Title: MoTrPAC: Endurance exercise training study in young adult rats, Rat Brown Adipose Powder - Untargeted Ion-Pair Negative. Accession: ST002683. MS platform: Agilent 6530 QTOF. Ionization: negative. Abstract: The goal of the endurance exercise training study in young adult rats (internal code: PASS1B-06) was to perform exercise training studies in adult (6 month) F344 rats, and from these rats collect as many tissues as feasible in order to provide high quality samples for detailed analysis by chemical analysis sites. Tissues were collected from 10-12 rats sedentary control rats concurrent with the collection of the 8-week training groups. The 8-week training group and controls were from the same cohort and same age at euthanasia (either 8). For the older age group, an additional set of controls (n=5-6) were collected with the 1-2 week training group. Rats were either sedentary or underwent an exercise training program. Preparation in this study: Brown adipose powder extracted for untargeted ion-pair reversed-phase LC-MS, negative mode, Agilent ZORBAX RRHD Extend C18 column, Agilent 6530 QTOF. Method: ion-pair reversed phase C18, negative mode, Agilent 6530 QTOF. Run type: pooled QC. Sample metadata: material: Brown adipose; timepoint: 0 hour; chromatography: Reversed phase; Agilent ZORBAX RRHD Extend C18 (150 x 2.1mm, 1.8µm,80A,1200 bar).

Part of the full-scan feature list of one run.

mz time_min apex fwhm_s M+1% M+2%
59.015 0.28 2.5e4 8 - -
310.203 0.28 1.8e4 6 17 -
980.017 0.91 4.3e5 4 23 5
982.991 0.91 1.0e5 4 20 4
1037.931 0.91 6.4e4 4 31 9
955.971 0.91 3.1e4 4 - -
116.929 0.91 1.3e4 29 - -
966.000 0.91 1.1e4 4 - -
1051.946 0.91 9.7e3 4 - -
593.009 1.01 3.3e4 4 - -
511.007 1.01 3.0e4 6 - -
627.005 1.01 2.9e4 8 19 -
545.003 1.01 2.3e4 5 18 -
808.981 1.01 1.2e4 3 - -
726.978 1.01 9.9e3 5 - -
709.005 1.03 2.7e4 5 - -
791.005 1.03 2.1e4 5 - -
772.985 1.03 2.1e4 4 - -
1100.996 1.03 2.1e4 10 - -
936.988 1.03 2.0e4 5 - -
690.982 1.03 1.9e4 4 - -
1182.997 1.03 1.7e4 10 - -
1037.006 1.03 1.3e4 4 - -
870.959 1.03 1.2e4 8 - -
806.979 1.03 1.1e4 8 - -
888.981 1.03 1.1e4 8 30 -
455.005 1.03 1.1e4 6 - -
642.978 1.03 1.1e4 8 - -
551.020 1.04 4.8e5 7 15 4
469.019 1.04 4.3e5 7 14 3
633.021 1.04 4.3e5 6 17 -
715.023 1.04 3.7e5 7 19 -
797.024 1.04 2.4e5 7 23 8
879.025 1.04 1.7e5 7 25 9
976.999 1.04 1.7e5 7 - -
961.026 1.04 1.2e5 7 27 -
1141.001 1.04 8.4e4 10 35 19
1043.026 1.04 8.2e4 7 31 -
1125.027 1.04 5.0e4 7 38 -
814.998 1.04 3.8e4 10 21 13
